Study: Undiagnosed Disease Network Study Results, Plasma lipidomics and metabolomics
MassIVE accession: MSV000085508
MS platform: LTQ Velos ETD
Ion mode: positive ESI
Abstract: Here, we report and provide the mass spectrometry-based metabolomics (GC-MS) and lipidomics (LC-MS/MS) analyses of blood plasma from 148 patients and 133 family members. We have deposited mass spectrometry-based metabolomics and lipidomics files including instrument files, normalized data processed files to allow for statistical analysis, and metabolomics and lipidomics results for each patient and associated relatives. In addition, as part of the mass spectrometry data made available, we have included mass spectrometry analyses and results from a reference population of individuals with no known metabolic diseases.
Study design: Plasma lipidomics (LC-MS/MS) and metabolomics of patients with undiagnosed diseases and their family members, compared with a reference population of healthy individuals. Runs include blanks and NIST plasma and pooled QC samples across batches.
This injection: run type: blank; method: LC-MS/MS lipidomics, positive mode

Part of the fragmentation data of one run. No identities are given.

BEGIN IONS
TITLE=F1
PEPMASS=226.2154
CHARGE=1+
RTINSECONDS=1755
86.0562 505
100.1056 428
121.9616 58
123.0177 68
135.9811 42
141.1214 302
150.0694 155
166.0518 999
167.0854 853
168.0763 89
184.1295 56
208.1457 282
209.1048 74
END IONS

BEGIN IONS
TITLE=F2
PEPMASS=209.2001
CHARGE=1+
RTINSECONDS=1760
95.0915 48
100.1340 250
110.0627 82
121.0462 51
123.0204 57
124.0640 178
137.0659 50
138.0158 82
139.1219 352
148.9702 845
150.1521 75
151.1853 140
152.0814 488
153.0511 230
163.0678 74
165.1059 57
166.1852 162
167.0835 403
168.0821 43
181.1321 59
182.1374 999
191.0456 943
192.2010 247
END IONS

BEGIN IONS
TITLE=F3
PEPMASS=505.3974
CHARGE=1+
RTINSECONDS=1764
239.0260 55
335.0058 58
337.1767 58
355.2816 132
357.1999 53
365.1841 65
411.2784 127
417.2210 77
418.3600 57
420.0896 67
421.1090 140
423.1260 69
429.3050 71
445.2493 285
446.0903 62
447.1725 363
448.1708 63
459.1696 77
460.3024 99
461.3153 72
462.1416 54
463.0990 72
470.2410 78
486.5719 109
487.3970 595
488.3000 285
497.0020 999
497.7997 73
END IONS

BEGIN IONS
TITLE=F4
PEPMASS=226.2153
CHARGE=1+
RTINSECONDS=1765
72.0459 49
86.0836 471
100.0977 347
123.0449 117
141.0603 310
150.1074 205
155.1895 52
165.1079 65
166.0863 999
167.1282 866
169.0980 50
208.1416 222
209.2057 78
END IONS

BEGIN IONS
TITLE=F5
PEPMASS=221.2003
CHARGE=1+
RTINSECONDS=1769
101.0688 42
111.0768 146
122.1125 62
133.1041 129
136.1564 242
150.1926 91
151.1234 73
161.0890 297
161.9431 202
163.1725 207
164.1526 75
165.1356 198
175.0713 258
176.1213 50
179.2133 73
180.0795 45
193.1339 259
203.1061 999
204.2256 165
END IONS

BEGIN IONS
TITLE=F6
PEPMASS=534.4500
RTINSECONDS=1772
186.1236 186
331.1554 53
349.7125 61
358.1798 55
385.1586 125
403.1320 66
418.1230 75
448.7681 84
449.5066 112
450.1388 72
452.3060 89
453.1999 168
467.3098 53
473.4877 79
474.2964 136
475.2977 200
476.2942 132
477.1139 123
490.3601 61
491.2900 89
498.5223 57
499.3446 105
504.1204 78
515.6633 54
516.5050 615
517.4346 450
525.3166 143
534.4449 999
END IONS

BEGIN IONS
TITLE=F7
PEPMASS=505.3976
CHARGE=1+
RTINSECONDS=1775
253.0518 72
295.2361 65
313.9635 59
329.3127 56
335.2945 61
360.3017 61
401.0557 59
417.2021 120
420.1251 102
421.0134 236
423.2120 75
424.1726 61
428.3520 65
432.4127 66
442.0985 66
445.1087 301
446.1678 97
447.2059 186
448.2019 104
459.4292 84
461.5191 73
463.0676 221
478.3245 59
486.4168 76
487.3710 596
488.2740 254
497.0899 928
505.3986 999
END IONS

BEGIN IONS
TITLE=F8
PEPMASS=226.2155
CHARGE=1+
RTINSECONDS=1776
86.0338 395
100.0447 312
123.1298 56
141.0322 197
150.0345 148
165.1801 49
166.0215 999
167.0745 703
168.0325 65
184.1157 57
208.1003 155
209.1278 78
END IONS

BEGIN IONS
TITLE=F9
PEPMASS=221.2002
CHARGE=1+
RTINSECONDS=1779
113.0711 121
119.0938 42
121.0084 75
125.1277 161
136.0466 274
137.1053 71
144.9135 66
150.8487 128
155.0511 176
161.1010 637
161.9697 383
163.0241 176
164.2078 206
175.1052 476
177.1515 118
179.2245 195
185.1514 48
193.1680 247
203.1791 999
204.1206 116
END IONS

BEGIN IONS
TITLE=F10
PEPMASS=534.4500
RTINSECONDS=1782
186.0183 168
291.0812 53
348.2664 181
371.1112 87
385.2311 225
428.2891 60
435.2393 65
439.3112 56
449.1306 201
450.2264 89
453.1516 193
461.3550 53
471.4078 89
472.8370 70
474.1964 125
475.1986 245
476.2324 151
477.2226 103
489.2042 58
492.3585 75
498.2476 95
499.2826 153
516.3703 526
517.3017 466
518.4562 54
525.2189 81
525.9039 96
534.4446 999
END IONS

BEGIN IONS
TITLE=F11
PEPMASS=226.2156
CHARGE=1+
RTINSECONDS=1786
86.0881 353
123.1436 54
141.0698 186
150.1104 137
165.0829 45
166.0478 999
167.0907 680
168.1785 64
184.1854 46
208.0985 131
209.2248 52
END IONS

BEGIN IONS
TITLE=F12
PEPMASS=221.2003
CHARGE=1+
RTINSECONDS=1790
122.8672 44
136.1158 182
150.1689 133
160.9703 340
162.0758 348
163.0900 269
164.1674 97
165.0780 61
172.1132 40
175.0456 391
177.1103 88
177.9908 115
179.0960 230
180.1133 66
185.1435 72
203.1717 999
219.2498 44
END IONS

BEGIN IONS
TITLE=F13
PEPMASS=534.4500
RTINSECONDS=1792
185.9918 369
256.2277 107
305.9672 90
371.2863 172
385.2159 287
403.2527 148
404.2193 159
409.2685 117
433.2317 96
439.2660 146
447.3723 181
449.1440 410
450.0755 188
453.1888 317
460.4416 98
474.2069 364
475.3335 274
476.2260 129
477.1729 271
490.2064 151
491.2150 153
492.1920 92
498.1985 93
499.2690 346
516.4333 999
517.3076 883
525.5250 416
526.4083 182
END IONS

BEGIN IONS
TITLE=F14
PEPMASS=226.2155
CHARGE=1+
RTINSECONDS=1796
86.1084 414
100.0833 304
123.1043 86
141.0972 282
150.0763 156
166.0803 999
167.1370 760
168.0867 62
169.1279 41
184.1233 56
208.1359 204
209.1640 107
END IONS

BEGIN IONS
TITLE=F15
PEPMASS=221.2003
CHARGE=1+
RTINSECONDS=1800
95.0925 57
99.0165 49
121.0831 149
122.1475 122
133.1216 59
136.1425 241
147.0306 76
150.1248 300
161.0268 274
162.0229 350
163.1026 221
164.2024 185
175.1532 266
177.1455 64
179.1053 330
180.0938 121
193.0488 246
203.1295 999
211.1115 108
END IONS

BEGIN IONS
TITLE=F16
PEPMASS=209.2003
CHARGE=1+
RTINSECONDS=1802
100.1004 267
121.1008 52
124.0904 155
138.0536 86
139.0633 334
148.9208 619
151.0512 110
152.0720 347
153.0386 190
163.1364 80
165.2049 49
166.1437 149
167.0607 437
181.0720 46
182.1276 973
190.0902 66
191.0437 999
192.1123 124
END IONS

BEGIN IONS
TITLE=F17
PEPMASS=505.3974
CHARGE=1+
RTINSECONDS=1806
123.1601 81
223.0916 67
283.1284 65
319.1808 113
333.2879 84
347.1975 66
362.0289 67
363.1301 93
387.1326 64
391.1695 71
399.1855 59
405.3571 73
417.2783 75
420.1756 77
421.0305 174
428.5147 89
445.1926 350
446.2921 155
447.2732 337
448.0976 98
459.6602 80
461.4160 138
469.3653 157
470.3327 57
487.3417 659
488.3797 459
495.8622 65
497.0433 999
END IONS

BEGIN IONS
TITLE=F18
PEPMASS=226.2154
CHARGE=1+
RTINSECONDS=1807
86.0913 434
100.0948 334
123.0306 102
141.1061 212
165.1317 52
166.0570 999
167.1110 686
168.0468 58
169.1302 49
184.1939 43
208.2404 132
209.1960 111
END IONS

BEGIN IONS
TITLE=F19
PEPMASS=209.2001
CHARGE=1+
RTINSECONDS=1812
100.1193 222
110.1263 70
124.1082 97
139.0615 259
148.9815 736
151.1452 94
152.1213 464
153.1067 175
163.1450 94
164.0969 43
166.1580 86
167.0504 404
181.1963 64
182.2082 999
189.9742 60
191.0771 898
192.1386 279
END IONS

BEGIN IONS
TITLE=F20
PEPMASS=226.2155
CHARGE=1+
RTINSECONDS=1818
72.0805 75
86.0816 363
100.0472 303
123.0332 63
141.0580 208
150.0870 134
166.0525 999
167.1006 675
168.0861 76
184.0067 45
208.1607 168
209.2179 75
END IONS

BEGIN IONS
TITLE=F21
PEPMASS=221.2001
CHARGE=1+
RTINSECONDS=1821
109.1197 131
119.1302 41
122.0202 57
135.1274 50
135.9797 64
150.0764 147
151.0616 94
155.0674 73
161.0087 338
162.0045 257
163.0845 46
165.0662 168
170.8108 56
175.1800 279
179.0884 129
180.2331 41
185.1040 88
193.0444 115
203.0782 999
204.0732 213
END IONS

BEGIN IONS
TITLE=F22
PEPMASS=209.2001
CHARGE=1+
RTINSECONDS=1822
100.1202 204
110.0789 48
121.1117 46
124.0371 162
135.1054 50
139.1719 289
149.0594 779
150.9912 70
152.1623 450
153.0208 178
167.0600 509
181.1385 69
182.1947 865
191.0442 999
192.1219 191
END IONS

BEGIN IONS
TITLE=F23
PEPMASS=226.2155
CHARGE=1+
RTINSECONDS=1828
86.0745 393
100.0721 327
123.0564 66
141.0831 215
150.1017 187
166.0697 999
167.1365 778
168.0367 60
184.1667 49
208.2016 186
209.2412 76
END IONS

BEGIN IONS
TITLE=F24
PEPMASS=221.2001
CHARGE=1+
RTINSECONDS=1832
107.1277 44
113.0880 91
119.0411 52
122.1196 66
122.9424 161
125.1071 116
132.9888 161
134.8727 53
136.0944 180
137.0716 96
149.9980 50
161.0802 366
161.9284 457
163.1439 288
164.1229 296
165.0869 170
175.1034 315
177.1590 120
178.1405 70
179.1163 331
179.9991 180
193.1242 77
203.1142 999
204.0784 400
END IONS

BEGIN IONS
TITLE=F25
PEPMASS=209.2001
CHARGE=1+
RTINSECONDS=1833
110.1092 42
123.1433 47
124.0842 155
125.0152 41
138.1820 50
139.1221 286
148.9833 755
152.1178 306
153.1472 259
163.1026 80
166.0643 99
167.0511 490
181.0864 90
182.1804 999
190.1761 44
191.1155 800
192.2072 213
END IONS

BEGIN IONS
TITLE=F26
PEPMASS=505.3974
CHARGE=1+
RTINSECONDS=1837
247.2316 84
253.2068 54
311.1728 56
329.2356 111
341.1624 56
349.1498 57
357.2917 85
362.1215 88
375.2771 109
385.0684 66
387.2715 113
399.0513 72
405.3183 106
420.0546 133
421.0959 159
422.9537 59
431.2233 64
445.2578 297
446.2668 82
447.1191 319
449.4072 79
459.4803 59
463.3105 79
469.3489 112
470.3571 58
487.3333 606
488.3480 328
497.0381 999
END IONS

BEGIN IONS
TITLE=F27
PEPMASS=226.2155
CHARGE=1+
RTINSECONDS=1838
100.0607 356
123.0602 89
141.0199 154
150.0580 147
166.0531 999
167.1134 644
168.1072 55
169.1606 57
208.1146 163
209.1541 84
END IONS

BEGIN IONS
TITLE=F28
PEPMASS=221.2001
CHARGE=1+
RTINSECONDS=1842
113.1135 56
124.9583 56
133.0927 48
135.0973 46
136.0177 94
136.9821 125
149.1393 122
150.0869 116
160.9917 241
161.9197 265
163.0814 125
164.0934 113
165.0707 201
175.1347 207
176.9777 52
179.0957 175
193.1438 173
203.1532 999
204.1429 123
END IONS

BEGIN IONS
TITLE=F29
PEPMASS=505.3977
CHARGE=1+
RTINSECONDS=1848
192.9886 81
251.2455 120
277.0814 133
313.1079 82
329.2303 324
347.2382 86
371.0353 82
387.3234 169
393.2069 94
398.9744 116
417.2434 121
419.9206 172
421.0492 216
423.1707 175
427.2967 96
443.3724 83
445.0320 496
446.1624 127
447.1859 361
459.3532 104
460.3071 131
461.2766 127
470.2520 114
476.9880 90
487.3129 901
488.2961 594
497.0358 999
499.2077 127
END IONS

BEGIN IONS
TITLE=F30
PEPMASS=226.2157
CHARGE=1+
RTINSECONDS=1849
86.0923 468
100.0659 348
123.1067 73
141.0472 246
150.0323 179
165.0418 48
166.0773 999
167.0948 822
168.1964 79
208.1134 252
209.1049 87
END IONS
